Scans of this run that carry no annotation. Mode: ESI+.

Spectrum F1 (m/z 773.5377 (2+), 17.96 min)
184.0732 100 / 111.0915 59 / 185.0768 12 / 86.0964 9 / 124.9993 3

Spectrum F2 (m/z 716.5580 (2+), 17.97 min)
184.0732 100 / 386.3413 45 / 384.3260 27 / 105.0698 20 / 401.3521 13 / 403.3680 9 / 86.0963 8 / 131.0857 6 / 117.0696 4 / 575.5040 3 / 667.6155 3 / 355.2993 3 / 358.3103 3 / 60.0809 3 / 145.1012 2 / 124.9997 2 / 122.0960 2 / 372.3269 2

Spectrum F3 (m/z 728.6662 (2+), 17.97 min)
384.3257 100 / 184.0729 44 / 401.3515 40 / 105.0697 37 / 131.0856 21 / 386.3394 16 / 355.2990 10 / 665.5970 10 / 117.0698 10 / 145.1010 8 / 91.9919 7 / 403.3643 7 / 382.3088 6 / 185.0760 5 / 417.3469 5 / 81.0699 4 / 421.7816 4 / 102.8824 4 / 215.1803 4 / 399.3319 4 / 68.9563 3 / 69.0696 3 / 117.8197 3 / 79.5624 3 / 170.2816 3 / 76.2947 3 / 77.9941 3 / 78.6191 3

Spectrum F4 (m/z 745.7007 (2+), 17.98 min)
184.0735 100 / 384.3257 71 / 387.3455 70 / 105.0697 62 / 386.3414 57 / 385.3302 55 / 401.3558 43 / 604.5300 32 / 60.0810 21 / 403.3681 18 / 117.0697 17 / 404.3687 16 / 402.3550 14 / 131.0855 14 / 668.6199 13 / 95.0855 11 / 81.0699 11 / 122.0962 10 / 355.3001 9 / 400.3565 8 / 67.0543 8 / 109.1012 7 / 93.0700 7 / 145.1009 7 / 86.0963 6 / 201.1640 6 / 123.1166 6 / 106.0735 6

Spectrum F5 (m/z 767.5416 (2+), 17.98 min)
184.0732 100 / 185.0769 11 / 86.0963 8 / 626.5208 5 / 124.9995 3 / 341.3047 3 / 57.0701 3 / 342.3076 3 / 95.0854 2

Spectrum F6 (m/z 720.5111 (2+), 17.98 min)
184.0732 100 / 58.0653 98 / 86.0963 7 / 495.2656 4 / 124.9998 4 / 326.5753 3 / 623.7681 3 / 174.4438 3 / 309.7029 3 / 359.3092 3 / 630.4562 3 / 171.1367 3 / 83.5489 3 / 54.0861 3 / 350.5890 3 / 112.8865 2 / 102.2994 2 / 89.0630 2 / 89.0437 2 / 51.8461 2 / 67.4433 2

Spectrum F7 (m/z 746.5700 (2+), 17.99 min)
384.3256 100 / 184.0733 71 / 401.3521 64 / 105.0698 20 / 665.5971 19 / 355.2990 14 / 131.0855 14 / 117.0699 11 / 145.1009 6 / 367.2991 6 / 86.0964 5 / 122.0962 3 / 201.1635 3 / 187.1483 3 / 337.2881 3 / 124.9994 3 / 173.1321 2

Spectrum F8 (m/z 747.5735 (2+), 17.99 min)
385.3288 100 / 184.0732 84 / 384.3255 78 / 402.3553 53 / 401.3517 43 / 666.6000 26 / 105.0698 22 / 131.0855 20 / 117.0697 14 / 355.2995 13 / 356.3025 13 / 185.0769 10 / 145.1009 6 / 368.3025 5 / 86.0964 5 / 106.0732 5 / 367.2988 5 / 132.0888 4 / 122.0961 4 / 173.1322 4 / 143.0856 4 / 95.0855 4 / 118.0731 4 / 201.1643 4 / 109.1012 3 / 187.1481 3 / 337.2914 3 / 665.5961 3

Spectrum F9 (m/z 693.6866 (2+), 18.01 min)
184.0732 100 / 100.1119 74 / 381.3838 64 / 411.4301 58 / 675.6746 44 / 383.3991 22 / 409.4126 20 / 117.1387 16 / 364.3568 14 / 394.4039 12 / 185.0763 10 / 86.0964 7 / 392.3884 6 / 83.0855 4 / 366.3716 4 / 59.0491 4 / 97.6004 4 / 217.6904 4 / 142.4655 4 / 81.0693 4 / 165.2769 4 / 67.9195 4 / 350.7817 4 / 57.0701 3 / 60.2530 3 / 149.1871 3 / 85.4469 3 / 65.5105 3

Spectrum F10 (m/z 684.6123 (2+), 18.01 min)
385.3284 100 / 384.3260 86 / 105.0698 71 / 383.3880 63 / 648.6419 57 / 382.3879 43 / 117.0697 42 / 100.1118 38 / 131.0854 37 / 402.3562 34 / 401.3505 21 / 384.3918 20 / 355.2967 17 / 356.3025 17 / 386.3394 16 / 106.0733 16 / 365.3588 15 / 118.0496 14 / 145.1013 13 / 101.1154 12 / 387.3426 11 / 475.8814 10 / 381.3847 9 / 643.7780 9 / 312.9433 9 / 223.4286 8 / 71.5841 8 / 90.3792 8

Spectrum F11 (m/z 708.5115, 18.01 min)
495.2655 100 / 551.3284 56 / 607.3906 39 / 439.2032 38 / 663.4543 9 / 383.1402 9 / 91.9972 3 / 551.4135 3 / 57.0702 3 / 439.1433 2

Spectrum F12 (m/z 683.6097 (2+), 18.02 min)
384.3257 100 / 382.3863 100 / 647.6346 96 / 100.1119 72 / 383.3901 63 / 381.3826 43 / 105.0697 38 / 401.3517 31 / 131.0855 27 / 365.3593 21 / 101.1152 19 / 117.0697 18 / 366.3636 17 / 355.2994 15 / 117.1386 14 / 386.3394 12 / 364.3568 10 / 145.1012 8 / 83.0855 6 / 122.0966 5 / 384.2763 5 / 143.0853 5 / 95.0855 4 / 81.0699 4 / 118.1416 4 / 367.2978 4 / 620.6137 4 / 101.1092 3

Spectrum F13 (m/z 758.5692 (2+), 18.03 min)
184.0732 100 / 414.3723 64 / 384.3255 39 / 105.0698 35 / 401.3517 20 / 74.0963 17 / 431.3990 14 / 386.3409 8 / 131.0853 7 / 86.0964 7 / 355.2990 6 / 117.0695 5 / 412.3572 5 / 695.6437 5 / 122.0964 4 / 124.9998 3 / 145.1011 2

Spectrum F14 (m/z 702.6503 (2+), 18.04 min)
385.3287 100 / 384.3253 91 / 402.3555 49 / 105.0697 43 / 401.3521 39 / 358.3095 32 / 131.0854 24 / 117.0698 18 / 666.5989 14 / 355.2993 13 / 356.3030 13 / 145.1009 10 / 375.3348 8 / 122.0964 7 / 132.0887 7 / 106.0732 6 / 368.3024 5 / 184.0735 5 / 159.1168 5 / 367.2993 5 / 118.0732 5 / 187.1477 4 / 143.0854 4 / 173.1321 4 / 201.1636 3 / 157.1006 3 / 386.3412 3 / 120.0808 3

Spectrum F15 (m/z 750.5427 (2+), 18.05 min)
184.0732 100 / 361.2730 18 / 185.0764 14 / 95.0854 13 / 390.2769 11 / 81.0697 9 / 119.0852 9 / 67.0544 9 / 86.0963 8 / 91.0540 8 / 292.2995 8 / 105.0701 8 / 79.0540 8 / 93.0697 7 / 133.1013 7 / 107.0855 7 / 203.1790 6 / 69.0699 5 / 109.1011 4 / 121.1007 4 / 124.9998 4 / 55.0544 4 / 129.0546 4 / 117.0697 3 / 135.1170 3 / 147.1166 3 / 269.2259 3 / 131.0854 3

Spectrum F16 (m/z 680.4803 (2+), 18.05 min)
495.2659 100 / 551.3267 49 / 439.2043 44 / 607.3890 20 / 383.1399 9 / 57.0701 6 / 100.1118 5 / 663.4487 5 / 272.4442 3 / 414.4669 3 / 382.3895 3 / 113.8279 3 / 381.3838 3 / 224.7201 3 / 183.8102 3 / 339.5392 3 / 194.5381 3 / 148.2963 3 / 95.4124 3 / 101.1153 3 / 172.7401 3 / 75.1220 3 / 80.4972 3 / 74.1490 2 / 94.0841 2

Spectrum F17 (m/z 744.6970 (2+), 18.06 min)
386.3415 100 / 184.0733 76 / 384.3256 73 / 105.0698 57 / 401.3523 40 / 403.3682 19 / 414.3733 16 / 60.0810 16 / 131.0855 16 / 400.3576 13 / 355.2975 13 / 117.0700 9 / 667.6130 8 / 122.0963 7 / 86.0963 7 / 145.1011 5 / 399.3363 4 / 59.0605 4 / 382.3102 4 / 663.5743 4 / 185.0769 4 / 120.0810 3 / 95.0852 3 / 431.4001 3 / 201.1643 3 / 173.1316 2 / 125.0002 2 / 295.5835 2

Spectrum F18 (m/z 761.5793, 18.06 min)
184.0732 100 / 384.3260 8 / 86.0963 8 / 385.3285 8 / 402.3564 5 / 401.3516 4 / 124.9993 3 / 105.0700 3 / 185.0768 3 / 666.5967 3 / 117.0698 3 / 131.0854 2 / 60.0809 2

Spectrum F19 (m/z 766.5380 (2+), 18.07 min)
184.0732 100 / 86.0963 9 / 341.3044 5 / 625.5195 4 / 124.9998 2 / 60.0808 2 / 95.0854 2

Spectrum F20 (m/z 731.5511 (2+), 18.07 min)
387.3442 100 / 386.3409 94 / 105.0697 64 / 385.3287 63 / 384.3252 51 / 401.3521 26 / 402.3551 24 / 404.3709 23 / 403.3679 21 / 131.0854 14 / 106.0731 13 / 117.0698 12 / 668.6169 11 / 184.0733 11 / 356.3010 10 / 122.0962 8 / 355.3000 8 / 145.1014 6 / 81.0697 5 / 95.0854 4 / 364.2833 4 / 69.0698 4 / 187.1479 4 / 119.0858 4 / 159.1161 4 / 215.1801 3 / 146.1046 3 / 83.0855 3

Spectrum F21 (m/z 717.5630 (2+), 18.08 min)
184.0733 100 / 105.0698 24 / 384.3258 24 / 387.3445 14 / 386.3412 11 / 185.0772 11 / 385.3295 9 / 401.3519 8 / 131.0855 7 / 86.0966 7 / 372.3250 6 / 417.3444 5 / 117.0701 5 / 382.3109 5 / 404.3710 4 / 122.0963 4 / 124.9998 4 / 402.3550 4 / 355.2990 3 / 400.3203 3 / 403.3671 3 / 106.0734 3 / 399.3345 3 / 91.9913 2 / 60.0808 2 / 663.5770 2 / 143.0857 2

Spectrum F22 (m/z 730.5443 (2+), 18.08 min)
386.3411 100 / 384.3254 54 / 105.0697 38 / 401.3517 25 / 403.3678 23 / 667.6116 10 / 131.0853 9 / 355.2981 8 / 122.0963 6 / 117.0698 6 / 145.1005 4 / 367.2988 3 / 184.0728 3

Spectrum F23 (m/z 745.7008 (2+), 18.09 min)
184.0733 100 / 384.3257 23 / 105.0698 22 / 387.3445 21 / 385.3286 19 / 386.3406 18 / 401.3535 13 / 402.3544 10 / 131.0856 7 / 86.0964 7 / 185.0763 7 / 404.3694 6 / 60.0808 5 / 117.0697 5 / 106.0732 5 / 415.3760 5 / 403.3665 4 / 604.5231 4 / 355.3001 4 / 668.6122 4 / 95.0854 3 / 122.0961 3 / 382.3089 3 / 414.3697 3 / 187.1476 3 / 143.0847 2 / 124.9997 2 / 636.4704 2

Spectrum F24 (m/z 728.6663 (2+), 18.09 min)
384.3252 100 / 184.0732 98 / 105.0698 96 / 365.2856 67 / 95.0854 65 / 119.0856 64 / 91.0542 62 / 93.0699 62 / 67.0542 61 / 81.0698 55 / 266.2842 55 / 79.0541 54 / 133.1010 47 / 401.3521 46 / 131.0854 45 / 267.2880 45 / 386.3416 44 / 364.2842 36 / 132.0648 35 / 117.0699 33 / 364.2605 32 / 121.1010 32 / 203.1794 31 / 69.0700 30 / 107.0854 28 / 109.1011 25 / 282.2777 24 / 145.1013 24

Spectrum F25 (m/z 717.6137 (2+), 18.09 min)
184.0733 100 / 105.0698 28 / 384.3252 23 / 387.3452 16 / 386.3412 15 / 185.0768 14 / 385.3284 11 / 401.3514 9 / 417.3446 7 / 131.0854 7 / 86.0963 7 / 382.3112 6 / 372.3255 5 / 355.2989 4 / 117.0697 4 / 122.0963 4 / 404.3717 4 / 402.3540 4 / 400.3204 4 / 403.3664 4 / 145.1008 4 / 106.0732 3 / 399.3369 2

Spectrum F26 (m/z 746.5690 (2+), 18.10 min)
384.3256 100 / 401.3519 58 / 184.0732 54 / 105.0698 18 / 665.5970 18 / 131.0855 16 / 355.2994 14 / 117.0697 10 / 145.1012 5 / 367.2995 5 / 86.0962 4 / 173.1321 4 / 122.0965 3 / 187.1482 3 / 159.1167 2 / 201.1635 2

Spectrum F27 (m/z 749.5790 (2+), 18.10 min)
184.0732 100 / 86.0963 7 / 386.3315 4 / 385.3315 3 / 124.9997 3 / 185.0769 3 / 403.3586 2 / 105.0698 2

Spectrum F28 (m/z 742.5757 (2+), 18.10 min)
184.0732 100 / 86.0963 9 / 58.0653 5 / 386.3408 4 / 384.3246 4 / 124.9997 3 / 601.5202 2 / 105.0699 2

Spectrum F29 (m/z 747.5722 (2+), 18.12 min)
385.3289 100 / 384.3255 89 / 184.0733 70 / 402.3557 63 / 401.3521 48 / 666.6001 29 / 105.0698 29 / 131.0854 21 / 117.0697 14 / 356.3021 14 / 355.2980 12 / 185.0768 10 / 145.1011 7 / 122.0964 5 / 368.3018 5 / 132.0889 5 / 86.0964 5 / 367.2991 5 / 106.0732 5 / 201.1636 4 / 95.0853 4 / 159.1169 3 / 120.0808 3 / 143.0852 3 / 173.1324 3 / 81.0699 3 / 187.1484 3 / 118.0731 2

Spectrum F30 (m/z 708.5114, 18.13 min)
495.2652 100 / 551.3278 85 / 607.3904 55 / 439.2028 30 / 663.4529 17 / 383.1394 6 / 57.0700 3 / 184.0725 2 / 439.2625 2

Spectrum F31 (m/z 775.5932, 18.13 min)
184.0732 100 / 86.0963 8 / 124.9995 3 / 111.0916 3 / 74.0964 3

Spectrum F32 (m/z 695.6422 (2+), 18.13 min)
414.3720 100 / 105.0697 85 / 184.0727 72 / 100.1118 57 / 677.6801 47 / 382.3872 42 / 384.3249 39 / 412.4322 35 / 381.3825 29 / 383.3891 24 / 495.2638 21 / 413.4355 21 / 496.2690 19 / 552.3348 16 / 117.0701 14 / 101.1153 14 / 411.4293 13 / 277.8894 10 / 304.7469 10 / 509.8687 10 / 86.0964 10 / 117.1381 9 / 123.3773 9 / 216.0350 8 / 104.8910 8 / 331.3142 8 / 122.0956 8 / 83.9753 8

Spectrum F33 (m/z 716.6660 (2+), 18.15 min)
184.0732 100 / 386.3408 42 / 384.3253 24 / 105.0697 21 / 401.3528 13 / 403.3672 10 / 86.0963 7 / 355.2976 6 / 131.0853 5 / 117.0696 4 / 667.6102 4 / 358.3090 4 / 415.3729 4 / 416.3785 4 / 122.0964 3 / 60.0809 3 / 106.0733 3 / 124.9999 3 / 417.3781 2

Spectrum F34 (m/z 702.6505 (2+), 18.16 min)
385.3289 100 / 384.3257 88 / 402.3557 46 / 105.0698 45 / 401.3524 37 / 358.3098 29 / 131.0855 27 / 117.0697 19 / 355.2999 15 / 666.5982 11 / 356.3014 11 / 145.1013 9 / 375.3396 7 / 122.0966 6 / 132.0887 6 / 106.0731 6 / 187.1478 5 / 159.1166 5 / 368.3025 5 / 367.2982 4 / 201.1639 4 / 95.0856 3 / 118.0729 3 / 173.1324 3 / 202.1670 3 / 120.0809 3 / 83.0855 3 / 143.0851 3

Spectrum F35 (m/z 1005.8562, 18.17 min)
705.5897 100 / 1005.8560 100

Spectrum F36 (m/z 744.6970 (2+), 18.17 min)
184.0733 100 / 384.3251 47 / 386.3410 42 / 105.0698 28 / 414.3725 28 / 401.3523 22 / 403.3682 10 / 117.0695 8 / 86.0965 8 / 60.0808 7 / 355.2999 7 / 131.0854 6 / 122.0964 6 / 431.3979 5 / 400.3580 5 / 145.1011 4 / 667.6130 3 / 185.0767 2 / 367.2986 2 / 382.3110 2 / 399.3355 2 / 695.6491 2

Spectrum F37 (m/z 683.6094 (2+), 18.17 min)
384.3255 100 / 647.6348 71 / 382.3866 64 / 100.1120 45 / 383.3904 42 / 401.3526 35 / 105.0699 32 / 359.0286 28 / 381.3839 27 / 131.0855 23 / 365.3593 17 / 355.2982 17 / 117.0696 17 / 101.1153 12 / 366.3623 11 / 117.1382 11 / 239.0948 11 / 145.1008 10 / 355.0693 10 / 91.0578 9 / 225.0423 9 / 167.0554 9 / 386.3415 8 / 285.0097 8 / 364.3568 8 / 429.0881 7 / 73.0468 7 / 367.2995 6

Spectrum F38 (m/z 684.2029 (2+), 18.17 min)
384.3256 100 / 359.0276 99 / 382.3862 68 / 100.1119 58 / 91.0574 57 / 647.6351 53 / 105.0698 50 / 383.3899 48 / 239.0946 39 / 385.3286 37 / 167.0553 33 / 225.0424 31 / 131.0856 30 / 73.0468 30 / 381.3824 29 / 355.0682 27 / 285.0091 26 / 401.3528 24 / 429.0882 23 / 365.3598 21 / 117.0700 20 / 299.0606 20 / 355.2986 18 / 101.1155 17 / 648.6390 15 / 402.3560 13 / 386.3397 12 / 145.1012 11

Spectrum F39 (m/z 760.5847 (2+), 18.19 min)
184.0733 100 / 384.3258 22 / 415.3757 16 / 105.0697 14 / 401.3524 10 / 385.3286 8 / 86.0964 7 / 416.3799 7 / 414.3723 7 / 131.0854 4 / 386.3327 4 / 60.0809 3 / 402.3544 3 / 125.0000 3 / 665.5915 3 / 117.0698 3 / 432.4008 3 / 106.0730 2 / 122.0965 2

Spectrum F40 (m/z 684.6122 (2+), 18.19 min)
359.0279 100 / 385.3288 71 / 91.0573 69 / 384.3260 56 / 105.0698 44 / 239.0947 36 / 73.0468 35 / 355.0688 34 / 402.3537 30 / 225.0427 29 / 383.3910 26 / 429.0904 26 / 648.6386 25 / 167.0554 25 / 299.0616 24 / 285.0094 23 / 131.0853 22 / 382.3855 21 / 386.3403 14 / 117.0698 13 / 401.3523 13 / 100.1118 13 / 106.0732 12 / 387.3442 11 / 418.9921 10 / 145.1018 9 / 356.3036 9 / 360.0270 8

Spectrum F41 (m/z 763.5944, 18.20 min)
184.0732 100 / 86.0965 8 / 124.9999 3 / 60.0808 2

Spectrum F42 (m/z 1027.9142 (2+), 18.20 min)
384.3260 100 / 401.3529 62 / 665.5979 33 / 105.0699 14 / 117.0697 14 / 131.0853 12 / 355.2989 12 / 385.3305 8 / 733.7408 7 / 401.3084 6 / 755.7460 5 / 561.5136 5 / 201.7372 5 / 205.3635 5 / 545.5816 5 / 98.4326 4 / 305.3515 4 / 91.9981 4

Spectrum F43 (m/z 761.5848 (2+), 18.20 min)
184.0732 100 / 86.0964 10 / 185.0771 7 / 385.3281 5 / 384.3254 4 / 60.0808 3 / 401.3533 3 / 402.3551 3 / 105.0699 3 / 125.0001 3

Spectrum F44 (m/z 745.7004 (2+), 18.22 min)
184.0733 100 / 384.3257 10 / 387.3455 8 / 86.0964 8 / 185.0767 7 / 105.0698 7 / 386.3402 6 / 385.3299 5 / 401.3567 4 / 402.3546 4 / 60.0809 3 / 124.9998 3 / 415.3749 3 / 131.0854 2 / 414.3724 2 / 117.0697 2

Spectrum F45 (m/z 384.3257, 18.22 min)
384.3233 100 / 59.0492 81 / 103.0752 73 / 73.0282 62 / 174.8918 47 / 71.0695 37

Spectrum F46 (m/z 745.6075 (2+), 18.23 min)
184.0733 100 / 86.0964 8 / 185.0771 6 / 384.3247 5 / 124.9999 4 / 105.0697 4 / 385.3280 3 / 387.3449 3 / 386.3416 3 / 60.0809 2

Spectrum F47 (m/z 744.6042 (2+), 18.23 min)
184.0732 100 / 386.3410 8 / 384.3257 8 / 86.0963 7 / 105.0698 5 / 401.3514 4 / 185.0764 4 / 414.3732 3 / 60.0810 3 / 124.9996 3

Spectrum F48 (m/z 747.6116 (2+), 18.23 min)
184.0732 100 / 385.3286 40 / 384.3255 34 / 402.3552 22 / 401.3519 19 / 666.5999 10 / 105.0697 10 / 86.0963 8 / 131.0855 7 / 117.0698 6 / 356.3014 6 / 185.0768 5 / 355.3001 5 / 124.9996 3 / 145.1010 3 / 122.0963 3 / 367.2975 2

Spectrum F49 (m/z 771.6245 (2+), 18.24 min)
184.0732 100 / 86.0963 8 / 124.9996 3 / 185.0769 3

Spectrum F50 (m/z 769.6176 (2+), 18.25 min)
184.0733 100 / 86.0963 8 / 185.0767 4 / 124.9998 3

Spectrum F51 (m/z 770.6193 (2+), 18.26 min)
184.0732 100 / 86.0963 8 / 185.0767 7 / 124.9997 3

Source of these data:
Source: Homo sapiens
Acquired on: Thermo Q Exactive Orbitrap
Sample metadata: time: 24 hours; genotype: wild type; method: reversed phase C30, positive mode; material: lung cancer cells; strain: A549; treatment: 10pc FBS and [U-13C6] glucose
Study: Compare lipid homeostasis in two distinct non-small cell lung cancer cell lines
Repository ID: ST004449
